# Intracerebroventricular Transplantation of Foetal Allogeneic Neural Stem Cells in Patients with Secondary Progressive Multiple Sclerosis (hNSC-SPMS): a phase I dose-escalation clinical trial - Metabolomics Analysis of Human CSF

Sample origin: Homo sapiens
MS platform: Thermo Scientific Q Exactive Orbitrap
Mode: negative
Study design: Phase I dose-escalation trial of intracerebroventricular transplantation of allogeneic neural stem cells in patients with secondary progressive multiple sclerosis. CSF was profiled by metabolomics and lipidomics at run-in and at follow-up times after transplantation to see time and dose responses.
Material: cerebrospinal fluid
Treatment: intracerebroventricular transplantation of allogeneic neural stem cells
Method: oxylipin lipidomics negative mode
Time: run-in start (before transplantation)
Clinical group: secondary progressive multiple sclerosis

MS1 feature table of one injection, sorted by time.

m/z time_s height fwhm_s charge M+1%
251.1288 219 2.9e4 2 - -
277.0335 219 2.3e4 4 - -
430.0061 219 2.2e4 4 - -
195.1384 220 2.8e5 3 1 16
239.1284 220 1.7e5 3 1 13
225.1126 220 5.4e4 3 - -
307.1166 220 3.1e4 3 - -
193.0862 220 2.2e4 3 - -
239.4441 221 7.1e4 4 - -
201.9403 221 2.2e4 16 - -
241.1074 221 2.1e4 15 - -
269.1312 222 1.4e5 4 - -
451.0225 222 3.8e4 2 - -
448.3068 222 6.6e4 2 - -
407.2803 222 3.9e4 2 - -
343.2122 222 2.5e4 4 - -
273.1708 222 4.6e4 6 - -
501.2046 223 4.9e4 7 1 43
270.1345 223 2.8e4 4 - -
315.0215 223 2.4e4 3 - -
346.1773 223 3.8e4 2 - -
249.1531 223 2.8e4 11 - -
367.0292 224 2.6e5 2 1 19
329.2334 224 1.8e5 3 1 18
315.1368 224 1.5e5 2 1 16
301.0057 224 1.0e5 4 - -
558.1192 224 9.5e4 2 1 37
282.9949 224 9.2e4 3 - -
227.1649 224 9.1e4 20 1 16
421.0844 224 9.0e4 2 - -
345.2282 224 8.3e4 2 - -
259.0130 224 7.7e4 2 - -
503.2288 224 7.1e4 2 - -
302.0223 224 5.9e4 1 - -
284.9744 224 5.5e4 2 - -
669.4378 224 2.9e4 1 - -
435.0991 224 2.6e4 1 - -
626.1071 224 2.4e4 2 - -
241.0023 224 1.3e5 2 - -
315.0579 224 1.2e5 4 - -
358.0135 224 6.2e4 3 - -
376.0242 224 6.1e4 3 - -
243.0178 224 5.7e4 2 - -
573.3646 224 5.4e4 4 1 39
118.9256 224 4.7e4 22 - -
323.2205 224 4.5e4 3 - -
201.1127 224 3.7e4 28 - -
208.9755 224 3.7e4 3 - -
411.0012 224 2.2e4 5 - -
269.1761 224 2.2e4 26 - -
351.0345 224 1.1e5 4 - -
353.0311 224 5.5e4 3 - -
405.0895 224 4.5e4 3 - -
311.0628 224 4.1e4 4 - -
220.1463 224 3.6e4 2 - -
361.0635 224 2.8e4 2 - -
316.0572 224 2.8e4 3 - -
683.1730 224 2.2e4 7 - -
317.0545 224 2.1e4 3 - -
236.1051 225 2.2e5 2 1 14
283.1105 225 1.6e5 2 1 15
221.1543 225 1.5e5 2 1 15
361.1633 225 1.0e5 2 1 21
309.0835 225 5.2e4 4 - -
160.9726 225 2.9e4 36 - -
423.1926 225 2.2e4 30 - -
222.6833 225 5.5e4 2 - -
431.2291 225 2.4e4 4 - -
147.0553 225 2.0e4 9 - -
705.3284 226 3.3e5 2 1 40
237.0437 226 8.5e4 3 - -
467.2649 226 7.5e4 1 - -
695.2997 226 3.9e4 2 - -
309.1705 226 3.2e4 5 - -
257.1757 226 2.5e5 3 1 16
253.0751 226 5.1e4 3 - -
279.1580 226 4.2e4 2 - -
331.2492 226 2.4e4 3 - -
445.2960 227 9.4e4 2 1 28
116.9196 227 4.4e4 35 - -
393.2281 227 3.2e4 2 - -
222.6786 227 7.1e4 5 - -
315.1811 227 3.4e4 8 - -
343.2125 228 9.3e4 3 1 22
431.2194 228 4.6e4 2 - -
242.1757 228 3.2e4 19 - -
341.2333 228 3.0e4 6 - -
221.1181 228 2.1e4 16 - -
391.2856 228 2.8e4 3 - -
552.1489 228 2.1e4 21 - -
211.0605 229 3.1e4 2 - -
285.1343 229 1.5e5 3 1 15
223.3752 229 1.1e5 4 1 12
239.4445 229 5.5e4 6 - -
431.2647 229 3.9e4 2 - -
411.2385 229 2.8e4 2 - -
327.1637 229 2.6e4 2 - -
222.6823 230 8.8e4 3 - -
411.0010 230 3.1e4 2 - -
127.0387 230 2.3e4 5 - -
376.0241 230 8.4e4 2 - -
358.0135 230 5.7e4 3 - -
315.1369 230 3.6e4 2 - -
243.1964 230 1.1e5 3 - -
425.0533 230 9.2e4 2 1 34
365.0344 230 5.7e4 1 - -
195.0143 231 2.7e5 2 - -
168.0187 231 2.6e5 2 1 9
431.0326 231 2.6e5 2 1 35
150.9877 231 2.2e5 2 - -
255.2329 231 1.7e5 62 1 16
224.0321 231 1.2e5 2 - -
137.0264 231 1.2e5 3 - -
275.0364 231 9.0e4 3 - -
211.0458 231 8.5e4 3 - -
285.5659 231 7.9e4 1 - -
384.9901 231 7.7e4 3 1 22
387.9882 231 7.1e4 3 - -
435.0820 231 6.8e4 3 1 32
381.9501 231 5.6e4 3 - -
475.1974 231 5.3e4 1 - -
323.1841 231 4.7e4 3 - -
277.0334 231 4.7e4 3 - -
378.9512 231 4.6e4 3 - -
353.0407 231 4.2e4 2 - -
495.2635 231 3.7e4 2 - -
495.2997 231 3.5e4 3 - -
439.1526 231 3.2e4 26 - -
151.9874 231 3.0e4 2 - -
213.0252 231 2.8e4 3 - -
761.3547 231 2.6e4 5 1 52
327.2176 231 2.5e4 31 - -
319.0335 231 2.1e4 4 - -
595.0997 231 2.1e4 3 - -
226.0106 231 2.0e4 5 - -
209.0665 231 2.4e5 3 - -
483.9981 231 1.6e5 3 1 32
284.5619 231 7.1e4 2 - -
384.9497 231 6.8e4 3 - -
382.9491 231 6.3e4 2 - -
449.0433 231 5.6e4 2 1 32
329.0914 231 4.5e4 3 - -
383.9498 231 4.0e4 2 - -
289.0588 231 3.8e4 3 - -
433.0118 231 3.6e4 4 - -
210.0659 231 3.2e4 2 - -
386.9523 231 2.9e4 3 - -
168.9984 231 2.9e4 2 - -
196.0139 231 2.7e4 2 - -
311.2229 231 2.7e4 12 - -
624.0496 231 2.7e4 3 - -
227.2013 231 2.5e4 6 - -
152.9670 231 2.5e4 3 - -
379.9877 231 2.2e4 1 - -
300.0435 231 2.1e4 3 - -
157.1224 231 2.1e4 8 - -
213.0762 231 2.1e4 3 - -
127.0382 232 2.2e4 6 - -
361.0633 232 3.3e5 3 1 25
316.0569 232 3.0e5 3 - -
317.0541 232 2.0e5 3 1 13
351.0345 232 1.0e5 3 1 19
267.1239 232 7.2e4 2 - -
243.0178 232 4.9e4 3 - -
283.2644 232 4.8e4 50 - -
226.9866 232 3.5e4 3 - -
253.1809 232 2.5e4 5 - -
447.0642 233 1.7e5 6 1 41
573.3646 233 2.5e4 3 - -
387.2864 233 2.3e5 2 1 21
241.1443 233 9.5e4 4 1 17
197.1540 233 5.0e4 3 - -
501.0517 233 3.6e4 5 1 48
375.0244 233 3.1e5 4 1 25
386.2912 233 4.0e4 2 - -
393.1049 233 2.9e4 3 - -
411.0009 233 2.8e4 3 - -
357.0139 234 2.7e5 3 1 23
431.1839 234 2.6e5 2 1 23
211.0605 234 7.8e4 2 - -
285.1342 234 7.5e4 3 - -
311.0630 234 5.4e4 2 - -
225.1492 234 3.6e4 9 - -
359.2440 234 2.5e4 1 - -
302.0047 235 2.4e5 2 - -
303.0024 235 2.0e5 2 - -
427.0324 235 1.8e5 2 1 27
368.9932 235 1.1e5 2 1 22
437.0613 235 1.1e5 2 1 37
228.9657 235 8.6e4 2 - -
481.0876 235 4.5e4 2 - -
343.0526 235 3.4e4 4 - -
271.0131 235 2.7e4 1 - -
375.0599 235 9.7e4 2 - -
223.3755 235 8.7e4 6 - -
222.6781 235 6.4e4 4 - -
371.8121 235 6.1e4 2 - -
235.0072 235 5.6e4 2 - -
211.0459 235 4.9e4 3 - -
429.0473 235 4.6e4 3 - -
239.4453 235 4.5e4 7 - -
249.1491 235 4.3e4 2 - -
417.0718 235 3.1e4 6 - -
444.9958 235 2.6e4 2 - -
441.0502 235 2.5e4 1 - -
347.0113 235 2.3e4 4 - -
297.5815 235 2.2e4 1 - -
355.0348 235 2.0e4 4 - -
150.9877 235 1.7e5 3 - -
224.0321 235 1.1e5 2 - -
151.9873 235 2.1e4 2 - -
479.1083 236 6.2e4 2 1 29
283.1552 236 5.3e4 2 - -
249.9780 236 3.6e4 9 - -
485.0198 236 2.0e4 6 - -
431.0327 236 2.9e5 3 1 33
302.0223 236 9.5e4 2 - -
435.0821 236 7.1e4 3 1 40
229.1440 236 6.3e4 5 - -
303.0197 236 3.4e4 3 - -
527.0204 236 2.8e5 2 1 35
282.9948 236 1.3e5 4 - -
335.0032 236 7.7e4 2 1 21
436.9698 236 7.3e4 2 1 46
283.9943 236 2.8e4 3 - -
299.5666 236 2.5e4 3 - -
311.1860 236 2.4e4 3 - -
158.0812 236 2.1e4 5 - -
271.1915 237 1.1e5 3 1 19
266.1034 237 8.8e4 3 - -
562.9973 237 2.9e4 2 - -
564.9948 237 2.3e4 2 - -
377.0034 237 2.1e4 4 - -
450.0432 237 2.4e4 6 - -
271.0130 237 2.1e4 2 - -
283.1916 238 5.2e4 4 - -
358.9932 238 4.9e4 4 - -
507.2234 238 4.0e4 2 - -
307.1904 238 5.6e4 3 - -
269.2122 238 1.7e5 28 - -
291.0159 238 1.7e5 2 - -
233.0280 238 1.3e5 2 - -
421.0300 238 9.5e4 3 1 28
320.1900 238 5.6e4 2 - -
439.0535 238 5.5e4 2 - -
391.2704 238 5.0e4 6 - -
411.0011 238 3.4e4 3 - -
280.9889 238 2.3e4 11 - -
238.6765 239 2.7e4 13 - -
317.1062 239 2.4e4 4 - -
285.2071 239 2.7e5 3 1 15
284.9743 240 4.7e4 3 - -
335.1170 240 2.1e4 7 - -
389.2546 240 2.8e4 4 - -
267.1967 240 2.1e4 6 - -
447.3114 241 8.5e4 2 1 31
501.0513 241 7.1e4 2 - -
257.2123 241 4.8e4 14 - -
688.3210 241 4.7e4 5 - -
503.0486 241 4.1e4 1 - -
345.0682 241 1.3e5 2 - -
226.0064 241 7.7e4 3 - -
493.0691 241 4.4e4 4 - -
511.0797 241 3.9e4 2 - -
296.5092 241 2.3e5 2 - -
239.0231 241 1.2e5 2 - -
313.4943 241 1.1e5 2 - -
227.0038 241 6.3e4 2 - -
367.0139 241 6.2e4 2 - -
297.5072 241 5.6e4 1 - -
314.4883 241 5.1e4 2 - -
383.0508 241 4.3e4 3 - -
171.0654 241 3.8e4 5 - -
414.0041 241 3.2e4 3 - -
457.9686 241 2.8e4 2 - -
238.6715 241 2.7e4 3 - -
157.1223 241 2.5e4 7 - -
301.0407 242 3.1e5 3 - -
316.0572 242 2.8e5 3 - -
296.5177 242 2.4e5 2 - -
317.0543 242 2.1e5 3 1 19
133.0677 242 1.7e5 3 - -
240.0636 242 1.4e5 2 - -
313.5040 242 1.1e5 2 - -
687.3177 242 1.1e5 4 - -
281.0149 242 1.0e5 1 - -
680.0756 242 1.0e5 3 - -
681.0764 242 7.3e4 2 1 64
264.9834 242 6.5e4 2 - -
382.0532 242 6.4e4 3 - -
277.1442 242 6.2e4 3 - -
333.1384 242 5.9e4 3 - -
456.9676 242 5.1e4 2 - -
353.0491 242 3.6e4 2 - -
325.2381 242 3.4e4 3 - -
361.0629 242 3.2e4 2 - -
179.0737 242 2.8e4 3 - -
579.9990 242 2.4e4 4 - -
381.0535 242 1.5e5 3 - -
138.0259 242 1.2e5 3 - -
159.0083 242 9.5e4 3 - -
343.0526 242 5.2e4 3 - -
341.0737 242 4.3e4 2 - -
151.0784 242 4.3e4 2 - -
460.9691 242 4.0e4 2 - -
474.9631 242 3.9e4 2 - -
403.1101 242 3.8e4 4 - -
153.0577 242 3.8e4 2 - -
452.9701 242 3.8e4 2 - -
455.9851 242 3.5e4 2 - -
455.9691 242 3.4e4 2 - -
183.1129 242 3.2e4 4 - -
403.0482 242 3.1e4 4 - -
287.2224 242 2.9e4 5 - -
429.0473 242 2.6e4 3 - -
236.9117 242 2.2e4 4 - -
558.0167 242 1.8e5 3 1 42
416.0016 242 1.1e5 3 1 32
451.0224 242 9.4e4 2 - -
201.1490 242 5.2e4 5 - -
458.9681 242 4.9e4 3 - -
452.0231 242 4.9e4 1 - -
415.0025 242 3.9e4 3 - -
433.0119 242 2.5e4 5 - -
295.1372 242 2.2e4 5 - -
435.2957 243 8.6e4 2 - -
413.0027 243 7.7e4 4 - -
525.0410 243 3.9e4 2 - -
458.0007 243 6.7e4 4 1 33
431.3161 243 3.3e4 1 - -
283.1918 243 3.3e4 2 - -
464.2365 243 3.2e4 1 - -
427.2850 243 2.5e4 1 - -
165.0580 243 2.2e4 3 - -
259.1186 243 2.6e4 2 - -
391.2847 243 2.2e4 1 - -
437.2901 243 2.2e4 2 - -
227.2013 243 2.1e4 18 - -
495.0486 244 2.9e5 2 1 34
449.0430 244 1.7e5 2 - -
485.0196 244 4.3e4 2 - -
541.0366 244 3.4e4 1 - -
487.0172 244 2.9e4 3 - -
584.1386 244 2.6e4 20 - -
573.1092 244 2.5e4 8 - -
379.2687 244 2.4e4 3 - -
343.2487 244 2.1e4 4 - -
240.0634 244 8.8e4 5 - -
385.0814 244 3.6e4 2 - -
551.1476 244 2.7e4 20 - -
393.1045 244 2.7e4 3 - -
215.0534 245 2.0e4 20 - -
248.9600 245 5.4e4 56 - -
215.1647 245 8.8e4 5 1 15
277.1808 246 7.5e4 2 - -
371.2441 246 5.0e4 2 - -
315.1810 246 4.7e4 2 - -
569.1712 246 8.6e4 2 1 31
209.0123 246 3.1e4 4 - -
365.0347 246 2.2e4 4 - -
301.0232 247 3.0e5 4 - -
419.0509 247 1.4e5 2 1 33
425.0534 247 1.3e5 4 1 32
316.0204 247 2.1e4 2 - -
431.0326 247 2.3e5 3 - -
285.2072 247 1.5e5 3 1 16
375.0414 247 9.8e4 3 1 19
747.3756 247 9.3e4 4 1 44
315.0215 247 8.2e4 3 - -
247.1701 247 6.3e4 2 - -
367.0139 247 4.3e4 3 - -
302.0228 247 3.9e4 4 - -
309.2070 247 3.4e4 2 - -
307.1893 247 3.0e4 2 - -
333.2074 247 2.5e4 2 - -
302.0054 247 2.2e4 3 - -
329.0733 247 4.1e4 4 - -
391.2855 248 9.0e4 2 1 30
525.0411 248 6.2e4 2 1 35
434.9909 248 2.6e4 4 1 36
431.3176 248 6.6e4 3 1 39
229.1804 248 3.7e4 4 - -
477.3230 248 3.2e4 3 - -
393.1509 249 7.3e4 2 - -
300.2180 249 3.9e4 3 - -
315.1345 249 3.6e4 2 - -
387.1339 249 2.7e4 3 - -
317.1063 249 2.5e4 4 - -
475.3065 249 1.8e5 2 1 30
497.2886 249 1.2e5 2 1 33
277.1445 249 9.4e4 2 1 13
311.0629 249 5.3e4 7 - -
465.2773 249 4.6e4 2 - -
487.2599 249 2.2e4 2 - -
575.0702 249 2.2e4 2 - -
387.2389 250 6.7e4 2 - -
513.0591 251 3.1e5 2 1 38
304.9643 251 2.2e5 2 - -
423.0093 251 2.2e5 2 1 28
232.9243 251 1.0e5 2 - -
